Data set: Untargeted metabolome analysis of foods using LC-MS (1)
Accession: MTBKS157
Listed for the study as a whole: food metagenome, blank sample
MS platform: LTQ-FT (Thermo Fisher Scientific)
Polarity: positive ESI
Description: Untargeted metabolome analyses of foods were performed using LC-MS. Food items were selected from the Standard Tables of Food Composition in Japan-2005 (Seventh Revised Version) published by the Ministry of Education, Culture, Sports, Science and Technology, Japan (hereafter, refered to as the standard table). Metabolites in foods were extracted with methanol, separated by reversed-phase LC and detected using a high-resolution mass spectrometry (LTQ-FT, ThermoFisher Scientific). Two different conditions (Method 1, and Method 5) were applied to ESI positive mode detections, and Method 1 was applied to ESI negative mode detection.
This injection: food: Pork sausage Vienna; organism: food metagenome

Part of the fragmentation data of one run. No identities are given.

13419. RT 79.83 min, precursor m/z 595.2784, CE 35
219.1652:7 251.2810:11 298.1605:100 299.1597:92 300.1104:49 414.2461:8 416.3914:36 453.8130:15 460.4569:7 510.9843:11 564.4720:8 565.3256:7 568.4261:28 569.4013:20 578.2730:19 579.4028:21 583.4052:8 588.1525:10

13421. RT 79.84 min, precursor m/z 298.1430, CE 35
98.0126:6 150.1323:5 227.0445:100

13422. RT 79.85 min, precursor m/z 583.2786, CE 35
201.1030:3 227.1258:9 286.1964:32 298.2255:100 565.3488:10 568.3008:8

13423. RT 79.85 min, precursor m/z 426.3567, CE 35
157.0511:8 163.1073:13 166.9485:17 177.0578:14 191.1679:8 195.0024:10 209.1794:11 241.0796:24 247.1832:42 255.2143:32 265.2966:62 268.9892:32 283.1758:35 297.2255:45 311.2680:29 325.1910:23 367.3428:100 382.3933:20

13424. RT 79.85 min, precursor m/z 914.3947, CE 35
454.2454:27 489.1265:12 531.3204:25 558.5322:39 559.5579:36 618.3922:61 630.4726:37 650.2529:13 655.5536:100 681.5556:12 711.4260:57 747.7664:26 785.2625:13 804.5668:27 869.3344:96 870.6193:17 879.0977:26 897.5453:61

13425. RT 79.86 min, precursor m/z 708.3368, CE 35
372.2461:28 405.3381:18 479.4824:20 490.2673:18 494.2514:15 505.4798:14 533.1948:15 543.5826:19 587.4575:15 595.3478:62 608.1714:17 625.9225:22 661.4669:28 672.2176:30 689.1741:16 690.0968:100 690.9490:86 693.5508:16

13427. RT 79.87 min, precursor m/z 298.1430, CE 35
97.9746:6 150.0798:5 227.0550:100

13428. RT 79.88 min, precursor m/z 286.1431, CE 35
201.0017:100

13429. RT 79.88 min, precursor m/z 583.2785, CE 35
227.1042:8 286.2435:36 298.2416:100 343.2440:5 565.4089:14 566.3404:3 568.3254:14

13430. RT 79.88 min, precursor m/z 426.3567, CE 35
149.1592:10 156.9505:11 181.1310:10 227.0832:9 241.1050:18 247.2409:33 255.1503:25 265.2072:56 269.1083:35 283.2263:33 284.1775:9 297.1960:33 298.2427:9 311.1928:27 312.2167:10 325.1877:9 367.2851:100 368.2677:23

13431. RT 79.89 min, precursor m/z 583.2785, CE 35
286.1469:56 287.2166:37 288.2655:28 298.1960:79 299.2116:100 300.2214:65 343.3770:25 403.4013:21 482.2198:25 500.3511:81 538.3935:17 541.3378:17 549.2922:28 553.0330:38 566.3515:100 567.3426:95 569.3110:64 570.2763:26

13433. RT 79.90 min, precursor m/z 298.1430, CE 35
97.9323:6 149.9857:5 227.0266:100

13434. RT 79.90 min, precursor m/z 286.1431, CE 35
201.0380:100

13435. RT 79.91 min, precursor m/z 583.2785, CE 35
285.6937:7 286.3055:34 287.2047:16 298.1876:100 299.1791:54 343.1570:28 345.1634:5 402.3522:29 404.3608:6 415.3983:6 523.3195:11 524.2939:8 548.3969:15 565.3248:71 566.3519:61 567.3272:8 568.3924:58 569.2596:16

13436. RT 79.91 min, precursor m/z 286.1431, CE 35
135.0074:8 201.0132:76 202.0522:100 203.0205:40

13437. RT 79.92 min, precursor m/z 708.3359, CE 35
297.3503:27 387.1651:34 411.3192:19 423.0701:100 430.4711:48 529.2881:19 544.3472:22 563.4797:32 567.4593:32 576.3996:35 603.9110:97 626.4216:52 646.8746:29 657.1768:24 668.3192:46 670.5843:40 690.1456:59 699.0488:94

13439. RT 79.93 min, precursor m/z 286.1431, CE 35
200.9930:100

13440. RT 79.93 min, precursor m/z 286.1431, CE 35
201.0521:100 202.0259:38

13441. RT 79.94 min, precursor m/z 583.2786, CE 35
227.0275:14 286.0544:29 287.2120:24 298.1980:100 299.1893:50 343.1251:15 344.2689:6 402.3033:22 403.4666:7 523.3778:23 548.3305:15 554.8978:7 565.3143:51 566.3288:35 567.7331:18 568.4612:40 569.5145:12 570.4076:8

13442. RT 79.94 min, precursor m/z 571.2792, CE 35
201.0239:12 286.1948:100 485.1375:6 486.1068:3 553.5515:3

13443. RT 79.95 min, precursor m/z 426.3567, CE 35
157.0284:23 177.1829:12 195.2196:16 241.0981:27 247.2258:54 248.2598:11 255.0629:21 265.2053:75 266.2505:18 269.1090:43 283.1742:56 284.1534:14 297.1298:44 298.3519:11 311.1229:36 325.3151:14 367.2242:100 368.2802:38

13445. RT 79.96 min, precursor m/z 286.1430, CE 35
201.0638:100 202.1384:52

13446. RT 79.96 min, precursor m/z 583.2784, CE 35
286.2348:32 287.3333:15 297.2905:21 298.1680:100 299.1297:67 343.2698:30 402.3308:34 403.4806:11 523.2540:11 539.4048:15 547.5710:10 548.4415:31 550.3657:9 565.3306:91 566.3893:57 567.7144:16 568.3900:60 569.3622:29

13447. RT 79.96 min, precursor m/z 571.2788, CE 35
201.0196:8 286.2237:100 553.3428:4

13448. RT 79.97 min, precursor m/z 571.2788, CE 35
201.0068:8 202.1287:5 286.2253:100 287.2103:81 291.2383:5 366.0798:3 416.1425:3 425.4267:88 430.9762:3 497.4422:5 529.5041:6 536.5689:3 543.8765:12 554.1608:33 554.7862:3

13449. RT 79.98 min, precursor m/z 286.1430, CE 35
135.0551:7 201.0988:64 202.0640:100 203.0107:19

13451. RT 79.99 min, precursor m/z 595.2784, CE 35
227.0214:12 298.2777:100 308.1262:8 309.1966:6 414.4067:5 566.8276:3 567.4799:53 577.2061:10 580.4448:3

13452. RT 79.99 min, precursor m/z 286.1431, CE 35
201.0599:100 202.0233:50

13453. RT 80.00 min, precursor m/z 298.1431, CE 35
97.9044:7 150.1099:5 227.0373:100 228.0407:43

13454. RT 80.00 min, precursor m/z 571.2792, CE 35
201.2263:6 286.1332:100 485.3707:3 552.6338:7

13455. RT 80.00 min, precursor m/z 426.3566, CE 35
156.9878:14 166.9875:11 177.0780:11 181.1461:13 195.1918:11 241.1681:23 247.3028:53 248.3134:12 255.2360:39 265.3152:58 269.1415:31 283.1427:54 284.1354:10 297.2169:34 311.1640:38 325.2078:11 367.2873:100 368.3483:24

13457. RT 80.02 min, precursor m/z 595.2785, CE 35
227.0977:12 298.2422:100 308.1633:7 309.2214:9 414.3196:8 567.4123:82 577.3253:13

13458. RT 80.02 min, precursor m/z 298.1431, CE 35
97.9116:8 149.9649:7 227.0481:100 228.0528:62

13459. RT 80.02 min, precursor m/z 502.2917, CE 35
269.2708:5 287.3333:5 361.3494:57 441.3393:8 484.2043:100

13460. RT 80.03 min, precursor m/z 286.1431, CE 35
135.0362:9 201.0248:68 202.0533:100 203.1083:27

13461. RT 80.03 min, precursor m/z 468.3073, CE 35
184.0911:17 450.4704:100

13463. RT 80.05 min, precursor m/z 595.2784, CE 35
227.1087:6 298.1690:63 308.2693:7 309.2991:7 401.3597:3 414.2751:6 416.3090:3 551.6209:4 567.3671:100 568.2908:7 576.5571:3 577.4062:12 580.3559:5

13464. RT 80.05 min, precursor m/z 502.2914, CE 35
269.3341:4 287.2885:5 361.3918:51 441.4397:7 484.3313:100

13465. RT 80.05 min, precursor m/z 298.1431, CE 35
97.9323:7 150.1032:5 227.0727:100 228.0621:55

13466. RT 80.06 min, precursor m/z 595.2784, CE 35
298.2356:16 299.2531:12 304.2566:4 386.3177:4 414.2843:11 416.2957:5 567.3516:100 568.3962:39 569.3411:3 577.3930:11 578.4330:5 580.2617:8

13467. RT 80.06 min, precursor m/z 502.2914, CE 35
270.2728:8 288.2766:6 361.3259:20 362.4016:51 442.3164:14 460.4534:5 484.7904:54 485.4251:100

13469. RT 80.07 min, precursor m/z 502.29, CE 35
269.1733:4 287.2335:4 361.3619:41 441.2658:11 484.1665:100

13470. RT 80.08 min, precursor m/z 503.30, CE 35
269.3376:4 270.3194:5 287.3328:4 288.2477:4 361.3193:40 362.3000:40 441.3065:8 442.2753:6 484.2365:92 485.2670:100

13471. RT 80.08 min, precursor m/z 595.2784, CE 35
298.1575:10 299.2363:6 402.2790:3 414.3907:10 415.3229:3 416.3223:4 552.4919:3 567.3668:100 568.3976:39 577.3553:12 578.3949:7 579.4263:3 580.3348:4

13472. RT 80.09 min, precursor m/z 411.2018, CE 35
298.2065:100 370.1788:4 393.4219:8

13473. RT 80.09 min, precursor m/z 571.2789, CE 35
201.0712:6 286.1826:100 287.2827:52 418.1479:7 425.4327:57 457.1548:3 486.2982:4 487.4731:3 505.4211:3 526.2874:3 528.2599:3 543.5221:4 554.2813:31 563.5778:4

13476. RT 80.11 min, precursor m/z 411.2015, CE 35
298.2357:100 369.9630:8 393.2309:9

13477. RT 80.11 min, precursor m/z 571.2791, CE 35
201.0452:6 286.1715:100 287.2206:54 425.3154:31 521.7618:3 525.4531:4 526.3164:4 535.2963:4 553.8317:12 554.4908:4

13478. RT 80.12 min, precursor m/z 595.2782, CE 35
298.1804:5 299.1675:3 401.3665:4 414.3911:9 416.3204:4 551.4866:4 567.4045:100 568.3851:45 577.3704:10 578.4360:5

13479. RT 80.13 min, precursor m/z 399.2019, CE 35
167.1499:7 247.1974:4 286.1752:100 311.2826:3 339.2947:4 380.3967:8 381.3546:25 382.3208:5

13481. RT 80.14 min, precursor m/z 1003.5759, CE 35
279.7352:3 484.4756:29 501.7970:18 502.4109:100 597.4442:15 610.4436:6 706.2982:6 752.5699:18 849.9792:26 858.6011:7 934.5112:4 939.9082:9 942.3097:26 967.7029:9 994.5457:34

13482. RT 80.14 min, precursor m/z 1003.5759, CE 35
328.1504:6 410.3678:10 442.2885:31 485.3112:7 502.2790:100 503.3571:58 521.7936:11 605.3257:22 636.1862:12 838.5836:19 906.3286:10 968.7996:15 987.0629:4

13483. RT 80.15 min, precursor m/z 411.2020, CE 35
298.1450:100 392.4727:4 393.2542:8

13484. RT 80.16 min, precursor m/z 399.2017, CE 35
166.8513:5 183.0298:4 212.9632:3 227.8577:3 228.8861:3 235.2034:8 238.1064:5 257.0076:3 286.1424:100 311.1166:5 327.3498:4 339.3697:3 357.1066:5 381.1742:30

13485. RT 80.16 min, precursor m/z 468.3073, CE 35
183.9931:13 450.4000:100

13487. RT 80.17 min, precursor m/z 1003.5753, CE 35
361.2831:7 404.8622:21 409.1701:11 484.1192:16 502.3256:100 534.2360:9 642.4653:3 703.3553:5 745.3830:9 856.5077:4 896.3278:8 932.4115:7

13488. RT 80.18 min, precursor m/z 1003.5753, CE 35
472.2661:16 482.9767:16 502.4061:60 621.6628:22 746.8395:34 826.7034:100 884.9823:78 942.7664:49

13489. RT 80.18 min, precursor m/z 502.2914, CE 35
269.1808:5 270.2580:4 361.1928:6 362.2791:4 363.3629:24 443.4455:5 484.2190:5 485.5860:19 486.3013:100

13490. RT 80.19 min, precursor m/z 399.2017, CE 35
286.2324:100 298.2531:4 366.6960:4 370.3236:4 381.4048:4

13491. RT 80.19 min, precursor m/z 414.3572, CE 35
225.0549:7 253.0845:10 271.3285:7 355.2863:100 396.3719:3

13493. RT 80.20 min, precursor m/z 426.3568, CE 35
157.0105:18 163.1761:19 166.9899:17 181.0903:22 191.2185:10 209.2072:18 213.0730:12 227.0473:28 241.0833:29 247.1992:88 255.0443:39 265.3276:80 269.2691:53 283.2328:73 297.1305:61 311.1371:81 325.2567:18 367.2528:100

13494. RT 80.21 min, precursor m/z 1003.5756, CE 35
361.0728:21 484.0574:4 502.2184:100 643.2322:21 875.5315:7 899.6790:6 972.7565:14 984.4487:12 985.2848:3

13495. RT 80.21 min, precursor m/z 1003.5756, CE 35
355.2848:5 483.8152:7 485.0932:13 502.3079:78 503.2400:100 667.3542:12 724.8683:8 740.2036:7 826.2397:4 874.3953:20 959.7013:10 967.5018:14

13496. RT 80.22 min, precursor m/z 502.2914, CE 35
361.3466:9 362.2726:38 363.3617:27 442.2569:5 443.1958:6 484.5138:7 485.2582:90 486.2333:100

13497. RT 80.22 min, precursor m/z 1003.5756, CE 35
427.7508:35 485.3251:27 502.0505:100 503.2177:30 504.2155:96 600.3881:47 675.7808:18 804.1229:29 853.6433:11 918.5522:8 926.5370:17

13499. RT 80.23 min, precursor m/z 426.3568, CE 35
153.0387:7 156.9513:10 170.9582:5 177.0445:5 181.2212:6 195.1272:11 209.2275:7 213.2202:8 227.1750:15 241.0882:12 255.1044:30 265.3038:60 269.1671:28 283.0916:39 297.3085:40 311.1407:35 325.4039:7 367.2865:100

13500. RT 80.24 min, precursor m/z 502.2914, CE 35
288.2673:3 361.3279:8 362.3030:40 363.2808:17 442.1904:10 485.2338:100 486.2370:52

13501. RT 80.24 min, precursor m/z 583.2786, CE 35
200.8826:4 227.2375:19 251.1634:7 286.2387:64 297.3008:19 298.2242:100 343.2227:25 356.1119:4 402.4351:16 430.2694:5 523.1788:8 546.3548:4 548.1886:11 551.7488:5 565.4438:75 566.3915:30 568.4199:67 569.3839:12

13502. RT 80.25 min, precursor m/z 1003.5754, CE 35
284.2255:26 324.3136:48 326.1980:25 365.3015:60 485.4064:51 502.2956:12 503.2483:90 503.9471:48 712.2039:100 944.4988:12 969.1338:16

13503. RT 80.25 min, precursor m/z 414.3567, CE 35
126.8499:3 154.9634:3 224.7649:14 252.7599:22 271.1882:5 354.7795:7 355.4096:100

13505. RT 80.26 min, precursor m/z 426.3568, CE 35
135.1182:9 149.1423:6 156.9572:9 163.0119:11 167.0766:11 176.9785:6 181.1008:9 191.1722:7 195.2242:8 226.9451:6 241.0616:24 255.1316:38 269.1122:27 283.2450:39 297.1772:28 311.2026:28 325.2375:10 367.2667:100

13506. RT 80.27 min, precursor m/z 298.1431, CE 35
97.9431:5 150.0265:4 227.0488:100

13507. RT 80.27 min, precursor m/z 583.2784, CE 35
226.9491:14 286.1534:51 298.2834:100 343.1592:23 344.1896:11 402.3014:19 509.3231:6 510.4888:7 520.0164:7 523.4285:11 537.0813:6 547.2409:6 564.5113:9 565.4653:87 566.3378:28 568.3679:56 569.4523:17 574.8549:6

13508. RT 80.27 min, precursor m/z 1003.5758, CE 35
303.6873:15 484.8977:19 486.0945:18 502.5865:100 503.3137:43 504.3163:54 616.5169:14 681.6497:9 758.3257:19 776.4762:9 816.2761:16 944.7181:7
